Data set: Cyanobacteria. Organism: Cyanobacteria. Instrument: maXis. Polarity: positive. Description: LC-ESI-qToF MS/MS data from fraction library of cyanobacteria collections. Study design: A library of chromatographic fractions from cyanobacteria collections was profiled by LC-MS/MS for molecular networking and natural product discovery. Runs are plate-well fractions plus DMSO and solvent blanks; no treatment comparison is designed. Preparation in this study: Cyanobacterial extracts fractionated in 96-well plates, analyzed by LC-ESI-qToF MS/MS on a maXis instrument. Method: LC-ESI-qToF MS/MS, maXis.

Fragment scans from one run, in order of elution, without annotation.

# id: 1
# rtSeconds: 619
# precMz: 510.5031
# Peak m/z	int
132.077	0.070
169.202	0.084
184.061	0.076
184.902	0.093
192.107	0.076
204.178	0.077
226.953	0.065
231.088	0.069
252.872	0.065
254.276	0.069
359.887	0.077
400.905	0.074
411.232	0.083
431.424	0.067
439.147	0.070
440.274	0.067
440.423	0.258
442.310	0.077
503.333	0.079
507.202	0.067
507.326	0.404
507.566	0.074
507.800	0.102
508.329	0.253
508.478	0.183
508.584	0.098
508.804	0.070
510.504	1.000
//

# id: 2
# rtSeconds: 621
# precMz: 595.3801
# Peak m/z	int
138.120	0.115
140.115	0.104
226.139	0.131
226.953	0.162
251.210	0.117
254.064	0.098
282.991	0.111
325.293	0.115
346.783	0.113
359.242	0.109
382.843	0.117
447.205	0.111
456.842	0.135
461.241	0.104
507.252	0.100
507.282	0.098
509.285	0.102
521.807	0.102
525.286	0.240
535.265	0.240
536.271	0.173
583.178	0.109
584.366	0.129
592.268	0.100
592.550	0.200
593.387	0.171
593.596	0.100
595.383	1.000
//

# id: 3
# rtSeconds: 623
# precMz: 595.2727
# Peak m/z	int
116.975	0.028
141.055	0.025
199.133	0.021
226.957	0.030
252.873	0.023
265.284	0.020
282.318	0.020
308.899	0.021
326.270	0.030
389.853	0.020
411.313	0.018
433.239	0.027
461.230	0.059
461.415	0.020
462.232	0.023
507.268	0.047
508.274	0.019
517.248	0.023
525.288	0.065
531.457	0.021
534.255	0.074
535.270	0.308
535.354	0.030
536.277	0.127
584.360	0.020
592.469	0.036
593.372	0.029
595.272	1.000
//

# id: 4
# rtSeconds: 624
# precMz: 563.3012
# Peak m/z	int
148.952	0.048
157.088	0.046
158.965	0.125
173.076	0.065
226.953	0.185
294.939	0.078
350.670	0.050
361.198	0.043
362.360	0.046
362.926	0.262
430.916	0.155
435.254	0.112
436.257	0.070
447.219	0.069
461.233	0.066
462.240	0.059
507.272	0.047
529.315	0.114
529.816	0.118
537.311	0.051
560.337	0.056
560.444	0.050
560.513	0.103
561.316	0.095
561.378	0.128
561.506	0.056
561.538	0.102
563.300	1.000
//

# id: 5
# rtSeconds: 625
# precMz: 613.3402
# Peak m/z	int
102.051	0.083
121.105	0.081
169.114	0.083
188.117	0.103
199.085	0.075
217.108	0.079
226.949	0.081
235.197	0.083
264.264	0.073
286.264	0.092
291.205	0.083
294.240	0.126
312.256	0.077
330.254	0.114
348.240	0.088
405.108	0.086
418.293	0.079
431.167	0.073
458.431	0.086
525.294	0.083
529.242	0.077
577.385	0.075
593.362	0.075
605.490	0.081
611.169	0.124
611.318	0.079
611.427	0.398
613.343	1.000
//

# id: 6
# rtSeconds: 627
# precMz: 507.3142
# Peak m/z	int
158.967	0.570
225.131	0.412
237.958	0.430
242.923	0.421
252.878	0.360
270.981	0.395
284.298	0.447
289.110	0.421
319.134	0.342
371.928	0.333
376.236	0.430
411.737	0.377
437.242	0.868
438.234	0.412
440.427	0.333
441.295	0.702
441.432	0.658
451.241	0.360
451.786	0.377
459.220	1.000
460.197	0.342
472.753	0.553
486.390	0.368
504.278	0.509
504.308	0.588
504.557	0.412
505.426	0.430
505.507	0.939
//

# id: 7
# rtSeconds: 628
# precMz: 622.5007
# Peak m/z	int
129.125	0.044
133.084	0.037
211.071	0.057
226.948	0.040
233.226	0.038
302.092	0.042
311.285	0.038
326.907	0.042
340.382	0.048
355.275	0.047
371.855	0.043
379.214	0.042
380.203	0.044
420.792	0.042
420.992	0.046
433.162	0.037
436.249	0.037
452.239	0.040
483.349	0.043
524.446	0.044
556.888	0.046
566.875	0.042
603.934	0.065
605.510	0.061
608.256	0.041
619.399	0.104
620.906	0.051
622.499	1.000
//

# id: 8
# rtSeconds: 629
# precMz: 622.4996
# Peak m/z	int
173.141	0.023
226.947	0.029
249.158	0.024
249.909	0.022
284.808	0.022
316.997	0.030
336.355	0.022
349.817	0.028
379.188	0.028
411.365	0.022
430.914	0.022
435.377	0.026
441.294	0.038
457.247	0.029
505.375	0.022
514.092	0.022
542.228	0.022
553.282	0.022
556.366	0.022
559.337	0.023
563.449	0.024
619.412	0.032
619.905	0.024
620.405	0.026
620.482	0.029
620.538	0.027
620.909	0.022
622.500	1.000
//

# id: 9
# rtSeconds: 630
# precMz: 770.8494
# Peak m/z	int
147.100	0.189
165.118	0.189
226.951	1.000
265.970	0.287
293.202	0.189
320.868	0.193
360.238	0.193
362.927	0.407
415.282	0.204
430.912	0.272
482.535	0.249
498.900	0.283
499.901	0.238
524.856	0.204
555.878	0.230
563.355	0.200
566.884	0.494
634.879	0.819
635.863	0.189
638.445	0.253
674.975	0.193
702.864	0.287
758.003	0.215
766.540	0.208
767.555	0.268
767.612	0.230
768.525	0.196
768.568	0.302
//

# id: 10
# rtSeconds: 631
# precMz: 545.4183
# Peak m/z	int
124.089	0.082
129.057	0.090
129.991	0.082
209.038	0.079
239.080	0.082
245.072	0.081
252.202	0.077
275.915	0.073
289.192	0.077
294.865	0.104
407.263	0.091
420.327	0.073
440.424	0.084
447.208	0.077
469.241	0.090
481.267	0.077
501.232	0.084
502.501	0.120
503.501	0.075
507.794	0.081
514.305	0.073
524.528	0.075
528.408	0.073
529.390	0.073
543.323	0.077
543.391	0.129
543.482	0.129
545.417	1.000
//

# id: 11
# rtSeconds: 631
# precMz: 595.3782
# Peak m/z	int
146.996	0.092
158.965	0.174
173.073	0.108
177.113	0.100
177.158	0.092
184.110	0.108
184.887	0.168
196.136	0.125
236.245	0.092
251.191	0.098
265.966	0.096
273.151	0.102
276.053	0.098
283.269	0.112
326.267	0.245
342.257	0.106
351.073	0.094
375.213	0.094
451.220	0.112
469.241	0.119
492.546	0.141
525.294	0.149
529.261	0.096
534.314	0.104
576.571	0.192
592.897	0.094
593.428	0.176
595.380	1.000
//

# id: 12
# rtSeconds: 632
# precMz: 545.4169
# Peak m/z	int
125.111	0.033
130.095	0.041
135.008	0.035
190.162	0.043
195.001	0.035
217.123	0.037
302.248	0.042
306.889	0.050
312.897	0.037
339.040	0.033
362.247	0.034
364.261	0.041
406.700	0.035
410.684	0.035
480.256	0.035
481.259	0.051
485.113	0.034
498.504	0.037
501.794	0.037
502.500	0.035
508.306	0.051
512.312	0.035
542.233	0.035
543.257	0.071
543.353	0.037
543.420	0.055
543.455	0.065
545.418	1.000
//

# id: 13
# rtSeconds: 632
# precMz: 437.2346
# Peak m/z	int
148.892	0.067
184.890	0.117
187.962	0.065
237.930	0.074
242.242	0.067
251.056	0.103
252.877	0.140
288.924	0.065
300.813	0.083
320.865	0.135
371.173	0.065
376.993	0.112
399.078	0.076
404.252	0.074
417.256	0.088
434.289	0.070
434.352	0.068
435.296	0.072
435.385	0.128
437.236	1.000
//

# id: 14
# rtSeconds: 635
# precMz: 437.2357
# Peak m/z	int
133.104	0.040
164.071	0.034
184.887	0.036
221.980	0.041
252.878	0.042
252.904	0.034
301.162	0.032
301.204	0.046
305.168	0.033
306.891	0.032
307.118	0.037
320.860	0.036
322.217	0.034
365.112	0.033
371.349	0.033
373.384	0.043
375.206	0.045
388.832	0.033
396.379	0.035
419.234	0.035
423.032	0.038
435.169	0.062
435.217	0.034
435.734	0.042
437.236	1.000
//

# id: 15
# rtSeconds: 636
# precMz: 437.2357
# Peak m/z	int
118.973	0.062
149.020	0.055
162.099	0.062
181.130	0.084
184.886	0.062
230.986	0.071
252.874	0.073
270.889	0.076
284.302	0.061
293.104	0.059
300.134	0.059
315.148	0.058
320.862	0.103
350.413	0.059
372.447	0.061
389.161	0.056
401.336	0.062
420.368	0.068
425.845	0.053
428.791	0.078
434.328	0.094
435.216	0.055
435.281	0.059
435.376	0.126
437.235	1.000
//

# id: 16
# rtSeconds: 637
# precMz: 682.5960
# Peak m/z	int
159.065	0.085
175.140	0.094
226.942	0.122
229.141	0.085
306.892	0.096
333.848	0.078
362.940	0.083
366.723	0.094
394.741	0.103
430.899	0.080
444.863	0.097
446.381	0.110
447.423	0.089
463.383	0.083
524.292	0.089
547.222	0.094
547.264	0.078
566.226	0.129
607.402	0.089
613.354	0.235
614.337	0.081
635.793	0.106
645.687	0.080
666.600	0.315
667.598	0.166
679.413	0.108
679.471	0.096
682.597	1.000
//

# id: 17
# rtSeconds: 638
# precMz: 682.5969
# Peak m/z	int
113.099	0.052
115.074	0.041
136.122	0.038
144.103	0.067
157.106	0.037
223.018	0.036
226.949	0.111
243.216	0.045
259.171	0.038
267.191	0.040
310.833	0.048
408.947	0.045
489.313	0.036
545.333	0.037
557.437	0.037
575.385	0.042
611.398	0.066
614.349	0.054
615.275	0.064
637.405	0.036
639.391	0.036
666.603	0.081
667.606	0.085
668.259	0.042
679.464	0.036
680.444	0.047
680.509	0.045
682.595	1.000
//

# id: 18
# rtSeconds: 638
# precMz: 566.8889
# Peak m/z	int
142.942	0.200
151.149	0.221
158.965	0.513
184.891	0.196
185.016	0.183
226.950	0.496
227.956	0.162
233.089	0.167
255.150	0.250
264.261	0.167
278.261	0.233
294.942	0.429
296.260	0.292
314.267	0.196
362.924	1.000
365.329	0.208
430.911	0.288
461.774	0.175
507.274	0.271
508.292	0.171
530.306	0.188
532.866	0.250
552.499	0.221
553.516	0.179
563.213	0.208
564.384	0.238
565.267	0.192
565.364	0.250
//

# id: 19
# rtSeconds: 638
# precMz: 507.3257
# Peak m/z	int
131.071	0.164
142.165	0.124
172.122	0.141
215.089	0.121
217.099	0.132
250.123	0.129
283.322	0.129
288.917	0.129
303.956	0.161
306.897	0.138
380.253	0.124
401.284	0.121
436.490	0.132
437.231	0.342
438.259	0.135
440.426	0.264
441.298	0.356
442.300	0.250
465.262	0.135
472.251	0.126
490.269	0.152
491.349	0.141
492.497	0.164
504.441	0.129
505.254	0.132
505.378	0.267
505.818	0.158
507.324	1.000
//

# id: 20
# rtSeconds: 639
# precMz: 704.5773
# Peak m/z	int
158.961	0.132
226.951	0.365
227.959	0.092
283.286	0.069
306.871	0.074
362.928	0.168
384.269	0.068
389.216	0.067
401.941	0.138
404.912	0.083
430.915	0.733
431.922	0.103
469.927	0.077
498.899	0.122
549.355	0.076
566.889	0.156
569.315	0.147
617.509	0.539
618.511	0.244
620.536	0.071
631.538	0.070
645.507	0.068
701.397	0.113
701.549	0.092
701.606	0.103
702.503	0.074
702.953	0.071
704.581	1.000
//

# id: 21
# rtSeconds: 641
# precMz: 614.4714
# Peak m/z	int
116.071	0.425
175.947	0.281
226.947	0.461
265.956	0.302
299.262	0.288
301.173	0.295
301.206	0.453
307.223	0.310
340.283	0.367
358.230	1.000
362.937	0.295
366.220	0.389
441.248	0.302
481.325	0.410
483.401	0.360
484.378	0.310
485.272	0.310
543.314	0.302
545.417	0.288
578.056	0.302
582.414	0.382
585.318	0.360
598.501	0.345
610.683	0.302
611.943	0.288
612.394	0.295
612.464	0.482
614.475	0.857
//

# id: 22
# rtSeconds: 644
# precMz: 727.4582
# Peak m/z	int
199.095	0.093
202.124	0.087
226.949	0.189
252.880	0.124
270.186	0.077
288.921	0.071
304.199	0.096
306.909	0.086
311.216	0.071
420.878	0.105
452.227	0.080
456.832	0.080
467.301	0.087
524.835	0.105
532.903	0.085
562.868	0.076
584.375	0.125
592.821	0.120
593.823	0.106
596.508	0.076
641.390	0.079
657.358	0.098
660.791	0.098
685.413	0.089
724.564	0.087
725.379	0.079
725.447	0.105
727.457	1.000
//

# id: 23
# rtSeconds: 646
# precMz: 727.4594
# Peak m/z	int
135.003	0.095
175.098	0.093
199.091	0.093
200.867	0.089
227.946	0.085
252.873	0.200
264.918	0.091
265.956	0.148
289.188	0.087
320.870	0.151
321.024	0.097
332.174	0.085
493.314	0.099
512.329	0.097
524.822	0.138
547.362	0.103
595.855	0.089
642.419	0.087
651.450	0.085
655.433	0.085
659.377	0.101
677.961	0.089
692.381	0.089
708.647	0.111
710.959	0.105
723.552	0.167
725.649	0.087
727.462	1.000
//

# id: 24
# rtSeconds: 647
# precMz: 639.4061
# Peak m/z	int
135.008	0.070
158.966	0.126
162.130	0.063
223.155	0.078
226.950	0.093
227.962	0.060
233.114	0.060
236.123	0.073
252.872	0.073
283.261	0.135
287.151	0.071
310.297	0.063
330.240	0.083
336.224	0.088
355.217	0.064
363.946	0.064
378.130	0.083
383.186	0.060
455.313	0.060
500.934	0.063
502.753	0.063
569.321	0.148
571.315	0.105
581.391	0.066
636.417	0.060
636.460	0.079
637.389	0.097
639.405	1.000
//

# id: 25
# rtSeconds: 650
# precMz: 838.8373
# Peak m/z	int
158.963	0.168
226.951	1.000
239.243	0.104
256.962	0.106
267.832	0.104
270.978	0.146
339.733	0.117
362.926	0.241
387.918	0.090
389.068	0.091
441.294	0.101
469.932	0.121
510.309	0.095
566.888	0.238
567.879	0.095
583.243	0.133
585.255	0.143
634.875	0.188
702.854	0.232
771.482	0.172
772.474	0.093
794.174	0.093
806.532	0.110
818.007	0.101
828.578	0.091
834.533	0.088
835.616	0.090
836.454	0.130
//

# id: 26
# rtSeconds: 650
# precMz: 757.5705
# Peak m/z	int
175.151	0.104
205.152	0.089
220.169	0.089
298.918	0.099
302.186	0.101
340.180	0.103
447.335	0.097
457.299	0.136
458.314	0.096
459.316	0.148
576.356	0.122
582.546	0.094
612.493	0.113
624.428	0.092
624.771	0.089
715.893	0.089
717.977	0.111
736.477	0.090
739.562	0.224
740.555	0.197
743.238	0.110
743.493	0.090
754.552	0.106
754.611	0.106
755.229	0.110
755.470	0.381
755.579	0.099
757.570	1.000
//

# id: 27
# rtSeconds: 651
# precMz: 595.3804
# Peak m/z	int
105.065	0.065
134.040	0.074
144.079	0.064
169.080	0.061
200.109	0.068
221.135	0.060
226.947	0.081
252.870	0.092
269.307	0.062
282.319	0.069
294.939	0.065
318.274	0.069
320.862	0.098
342.773	0.062
354.220	0.072
388.871	0.070
410.200	0.074
422.206	0.074
472.264	0.065
484.474	0.061
490.446	0.066
513.177	0.077
525.286	0.149
526.275	0.070
545.255	0.070
593.316	0.064
593.385	0.060
595.382	1.000
//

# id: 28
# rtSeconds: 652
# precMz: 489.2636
# Peak m/z	int
155.104	0.086
178.126	0.073
190.904	0.080
226.948	0.165
283.936	0.073
320.868	0.076
342.382	0.077
356.907	0.076
371.234	0.076
396.233	0.089
428.304	0.071
429.281	0.071
455.950	0.077
457.771	0.068
461.269	0.116
463.285	0.068
476.242	0.073
485.797	0.127
486.394	0.071
486.491	0.083
486.767	0.082
486.796	0.131
487.031	0.066
487.274	0.131
487.328	0.446
487.498	0.074
487.762	0.068
489.265	1.000
//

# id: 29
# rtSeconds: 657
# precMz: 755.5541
# Peak m/z	int
226.953	0.113
236.144	0.061
323.705	0.062
325.878	0.069
362.929	0.063
426.289	0.066
442.290	0.083
459.319	0.146
460.321	0.078
474.299	0.068
474.371	0.139
494.571	0.066
498.378	0.142
608.517	0.095
628.508	0.097
634.879	0.074
674.148	0.068
684.481	0.066
710.535	0.079
735.027	0.063
736.226	0.065
736.613	0.062
752.502	0.065
752.764	0.062
753.423	0.069
753.502	0.080
753.564	0.067
755.555	1.000
//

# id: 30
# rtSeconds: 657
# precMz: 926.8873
# Peak m/z	int
226.951	0.188
227.199	0.071
252.872	0.068
296.991	0.065
318.203	0.068
340.941	0.065
351.230	0.060
378.904	0.071
383.069	0.058
414.273	0.061
430.909	0.078
443.299	0.061
456.312	0.058
494.564	1.000
494.717	0.090
495.569	0.555
496.579	0.131
508.427	0.061
510.561	0.060
548.368	0.072
604.502	0.072
622.887	0.063
652.508	0.060
790.644	0.068
835.472	0.060
914.992	0.065
922.008	0.096
923.010	0.102
//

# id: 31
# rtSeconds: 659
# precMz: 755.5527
# Peak m/z	int
135.001	0.066
158.962	0.065
199.144	0.066
226.950	0.120
237.121	0.076
264.125	0.064
287.097	0.069
362.925	0.093
428.281	0.076
459.318	0.145
460.321	0.066
471.806	0.079
473.295	0.209
474.307	0.066
556.770	0.064
556.869	0.075
624.298	0.065
627.493	0.083
707.475	0.091
711.552	0.075
732.970	0.068
736.610	0.100
737.602	0.095
738.514	0.097
739.482	0.077
752.523	0.145
753.610	0.066
755.551	1.000
//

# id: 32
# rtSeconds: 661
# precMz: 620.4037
# Peak m/z	int
205.108	0.530
225.911	0.422
252.268	0.481
253.109	0.510
254.276	0.422
265.973	0.481
284.817	0.500
318.860	0.402
340.352	0.559
350.022	0.441
351.990	0.471
429.071	0.412
456.847	0.402
486.903	0.441
490.392	0.402
500.372	0.402
518.329	0.481
534.261	0.412
535.268	0.441
550.299	0.441
577.462	0.432
590.320	0.422
615.137	0.471
617.433	1.000
617.884	0.432
617.934	0.422
618.440	0.932
618.491	0.628
//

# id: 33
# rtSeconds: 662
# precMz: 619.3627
# Peak m/z	int
107.067	0.087
129.990	0.065
173.079	0.070
226.950	0.151
283.218	0.105
311.936	0.068
332.181	0.087
357.237	0.068
369.273	0.099
378.152	0.099
415.330	0.076
419.286	0.067
433.248	0.073
452.425	0.070
461.234	0.116
489.660	0.083
521.259	0.076
534.254	0.289
535.263	0.099
548.281	0.089
590.330	0.159
591.380	0.074
598.507	0.083
605.901	0.076
617.426	0.231
617.495	0.142
617.546	0.078
619.361	1.000
//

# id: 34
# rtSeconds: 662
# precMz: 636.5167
# Peak m/z	int
117.003	0.109
158.964	0.195
222.068	0.109
226.948	0.470
231.094	0.103
231.142	0.112
271.128	0.120
283.246	0.160
283.302	0.133
294.938	0.166
362.924	0.486
381.313	0.112
430.341	0.101
430.911	0.542
430.977	0.120
431.911	0.131
466.232	0.103
476.303	0.105
489.326	0.112
504.847	0.103
552.317	0.118
569.316	0.188
570.312	0.151
619.072	0.118
634.458	0.230
634.714	0.103
634.864	0.105
636.515	1.000
//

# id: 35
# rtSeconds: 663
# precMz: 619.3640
# Peak m/z	int
158.960	0.062
264.158	0.079
276.229	0.049
278.147	0.060
313.182	0.051
320.266	0.054
371.184	0.054
461.231	0.066
518.461	0.062
519.244	0.083
531.301	0.053
533.257	0.078
534.262	0.212
535.318	0.075
557.428	0.049
571.272	0.053
571.938	0.049
573.375	0.052
575.322	0.056
579.651	0.049
590.308	0.057
609.916	0.049
616.456	0.070
616.559	0.060
617.342	0.074
617.442	0.087
617.481	0.132
619.364	1.000
//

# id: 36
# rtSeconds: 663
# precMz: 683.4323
# Peak m/z	int
164.156	0.060
209.041	0.060
221.085	0.072
226.944	0.123
243.955	0.079
255.191	0.064
263.230	0.064
269.101	0.067
282.854	0.079
289.144	0.063
331.214	0.060
355.071	0.060
397.347	0.061
430.924	0.066
433.324	0.060
451.284	0.081
457.328	0.083
522.561	0.064
563.388	0.070
595.993	0.066
613.354	0.143
670.196	0.079
670.938	0.074
679.482	0.079
680.495	0.066
681.534	0.134
681.605	0.067
683.432	1.000
//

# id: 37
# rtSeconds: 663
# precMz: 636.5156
# Peak m/z	int
90.979	0.121
123.107	0.139
129.986	0.144
145.065	0.161
158.964	0.232
175.072	0.126
222.947	0.154
226.951	0.796
262.095	0.134
265.966	0.121
293.179	0.118
295.340	0.116
362.925	0.413
364.254	0.136
375.217	0.151
387.037	0.118
430.909	0.327
451.863	0.128
498.902	0.327
512.582	0.118
551.340	0.123
569.322	0.360
570.458	0.144
577.415	0.134
633.460	0.295
633.948	0.131
634.451	0.252
636.512	1.000
//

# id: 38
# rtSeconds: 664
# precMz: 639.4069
# Peak m/z	int
125.105	0.036
129.987	0.034
179.119	0.038
214.142	0.036
226.951	0.058
265.965	0.043
283.265	0.039
287.148	0.037
297.197	0.037
349.189	0.050
362.922	0.065
387.296	0.054
395.268	0.042
401.943	0.051
430.914	0.039
468.807	0.037
476.209	0.054
569.319	0.113
570.318	0.103
573.415	0.048
619.659	0.035
632.411	0.037
635.463	0.051
636.433	0.041
636.517	0.269
637.410	0.114
637.524	0.153
639.410	1.000
//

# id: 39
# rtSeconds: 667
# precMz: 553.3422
# Peak m/z	int
133.091	0.075
156.070	0.050
214.116	0.063
255.290	0.084
401.193	0.061
441.216	0.113
442.217	0.091
464.524	0.054
465.262	0.054
477.108	0.053
477.338	0.059
479.262	0.053
482.264	0.053
483.367	0.055
485.294	0.080
493.558	0.051
496.228	0.078
497.281	1.000
498.280	0.373
499.286	0.213
508.549	0.065
522.739	0.053
538.311	0.084
550.530	0.062
551.223	0.051
551.354	0.751
551.535	0.104
551.626	0.091
//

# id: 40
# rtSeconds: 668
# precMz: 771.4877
# Peak m/z	int
158.962	0.158
226.952	0.391
362.926	0.126
430.913	0.144
467.304	0.071
498.891	0.189
555.386	0.071
566.896	0.207
634.883	0.118
637.427	0.080
687.517	0.070
732.486	0.074
732.733	0.144
736.245	0.081
757.308	0.070
767.518	0.093
768.277	0.117
768.320	0.066
768.534	0.093
768.633	0.067
768.755	0.070
769.005	0.236
769.259	0.276
769.504	0.131
769.570	0.086
769.639	0.067
769.767	0.086
771.489	1.000
//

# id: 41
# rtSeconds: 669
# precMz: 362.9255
# Peak m/z	int
90.971	0.056
122.095	0.083
129.988	0.055
135.086	0.100
158.965	0.808
163.071	0.069
184.894	0.080
210.156	0.081
226.147	0.072
226.952	1.000
227.958	0.058
230.883	0.086
275.085	0.059
289.110	0.069
295.224	0.070
297.986	0.056
303.245	0.055
311.673	0.077
319.194	0.073
322.120	0.072
328.297	0.062
360.126	0.061
360.164	0.077
360.212	0.058
361.110	0.061
361.144	0.159
361.240	0.344
361.310	0.052
//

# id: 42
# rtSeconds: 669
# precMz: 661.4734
# Peak m/z	int
99.043	0.072
122.058	0.077
147.114	0.083
184.887	0.106
226.953	0.071
252.878	0.109
322.277	0.084
335.275	0.084
360.873	0.072
388.840	0.078
403.264	0.083
421.265	0.106
436.295	0.078
453.790	0.095
455.317	0.077
489.789	0.075
512.352	0.071
568.853	0.084
574.448	0.131
575.452	0.071
596.392	0.084
645.687	0.086
656.519	0.074
658.244	0.077
658.377	0.111
659.386	0.081
659.498	0.095
661.475	1.000
//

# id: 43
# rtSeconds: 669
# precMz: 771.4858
# Peak m/z	int
122.097	0.099
158.962	0.172
223.126	0.097
226.951	0.492
263.188	0.094
330.345	0.097
362.927	0.118
430.914	0.228
491.852	0.087
498.897	0.242
566.901	0.099
598.912	0.092
634.871	0.109
679.943	0.094
701.379	0.111
709.458	0.141
758.069	0.097
758.261	0.118
768.296	0.090
768.495	0.099
768.558	0.128
768.641	0.148
768.767	0.106
769.110	0.104
769.253	0.123
769.513	0.174
769.761	0.092
771.482	1.000
//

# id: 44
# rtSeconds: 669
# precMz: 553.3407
# Peak m/z	int
140.079	0.066
141.163	0.057
171.061	0.063
184.113	0.060
186.084	0.062
216.926	0.054
226.956	0.064
237.222	0.058
241.066	0.058
264.267	0.066
268.292	0.072
282.312	0.057
352.820	0.055
420.396	0.055
441.336	0.058
458.440	0.063
466.254	0.054
475.244	0.067
482.360	0.057
497.279	0.245
498.278	0.094
534.551	0.060
544.544	0.060
550.450	0.062
550.582	0.078
551.354	1.000
551.539	0.126
551.631	0.081
//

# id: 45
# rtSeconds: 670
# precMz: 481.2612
# Peak m/z	int
157.098	0.080
174.149	0.064
178.129	0.044
228.226	0.081
230.115	0.043
243.942	0.049
270.310	0.052
271.155	0.064
275.168	0.050
277.918	0.046
287.145	0.043
311.199	0.045
337.137	0.046
349.181	0.069
371.169	0.061
441.210	0.050
441.297	0.220
441.834	0.048
442.292	0.114
447.297	0.057
460.749	0.043
478.302	0.039
479.215	0.037
479.253	0.051
479.291	0.045
479.370	0.049
481.261	1.000
//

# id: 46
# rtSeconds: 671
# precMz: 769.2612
# Peak m/z	int
226.949	1.000
277.216	0.135
294.933	0.203
346.746	0.148
362.927	0.339
390.278	0.159
391.915	0.148
408.244	0.143
416.939	0.138
423.286	0.133
430.910	0.378
498.904	0.302
562.067	0.141
564.381	0.146
566.885	0.380
584.303	0.148
615.622	0.177
634.879	0.315
699.462	0.133
702.858	0.201
728.483	0.156
730.413	0.133
749.992	0.172
766.455	0.214
766.539	0.302
767.555	0.370
767.702	0.143
769.257	0.365
//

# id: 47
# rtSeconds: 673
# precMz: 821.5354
# Peak m/z	int
158.961	0.112
207.132	0.126
213.129	0.109
255.153	0.101
268.964	0.109
279.177	0.118
307.265	0.107
341.268	0.097
433.340	0.118
495.416	0.099
495.572	0.141
497.302	0.167
522.498	0.097
566.887	0.124
585.400	0.097
656.647	0.109
683.430	0.116
685.591	0.095
715.254	0.109
722.495	0.112
753.546	1.000
754.557	0.593
755.558	0.186
806.046	0.103
817.290	0.099
818.217	0.124
819.458	0.103
819.632	0.149
//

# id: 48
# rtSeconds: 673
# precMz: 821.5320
# Peak m/z	int
215.136	0.060
226.951	0.146
228.960	0.057
244.175	0.061
362.924	0.088
430.915	0.167
497.307	0.121
515.904	0.078
598.367	0.061
607.363	0.057
753.547	1.000
754.549	0.498
755.559	0.163
756.565	0.077
758.623	0.071
775.530	0.068
776.522	0.076
782.010	0.061
805.278	0.062
805.521	0.078
805.796	0.077
806.046	0.148
817.290	0.108
817.513	0.142
818.514	0.088
818.572	0.094
819.464	0.106
819.578	0.079
//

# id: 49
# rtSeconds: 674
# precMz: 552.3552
# Peak m/z	int
166.089	0.161
215.086	0.146
226.947	0.246
228.232	0.175
248.081	0.161
264.267	0.296
272.320	0.171
282.319	0.186
284.845	0.150
295.152	0.214
338.344	0.168
352.144	0.211
435.261	0.154
481.269	0.314
482.266	0.304
485.302	0.182
497.289	0.150
505.286	0.157
506.517	0.157
508.274	0.150
519.336	0.157
549.517	0.218
550.276	0.161
550.340	0.218
550.523	0.418
550.575	0.211
550.623	0.332
552.355	1.000
//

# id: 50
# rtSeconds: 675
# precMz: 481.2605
# Peak m/z	int
113.133	0.059
142.058	0.065
155.067	0.059
171.063	0.055
209.044	0.056
239.979	0.053
242.232	0.053
258.289	0.051
271.142	0.047
293.175	0.064
330.001	0.059
342.917	0.052
349.185	0.060
354.235	0.061
383.065	0.048
415.282	0.053
438.464	0.076
439.135	0.069
441.132	0.079
441.292	0.209
442.297	0.045
446.422	0.048
447.263	0.049
479.231	0.035
479.331	0.113
479.401	0.052
481.260	1.000
//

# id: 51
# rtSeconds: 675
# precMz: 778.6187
# Peak m/z	int
135.116	0.081
226.952	0.157
236.150	0.122
237.164	0.104
271.083	0.077
299.059	0.081
311.940	0.101
387.230	0.077
482.383	0.146
487.316	0.081
500.395	0.365
501.396	0.158
514.373	0.411
515.369	0.166
525.317	0.092
534.268	0.080
621.412	0.075
631.520	0.080
688.513	0.185
689.501	0.090
712.467	0.077
713.519	0.081
762.624	0.199
774.876	0.139
775.872	0.235
776.590	0.130
776.647	0.111
778.622	1.000
//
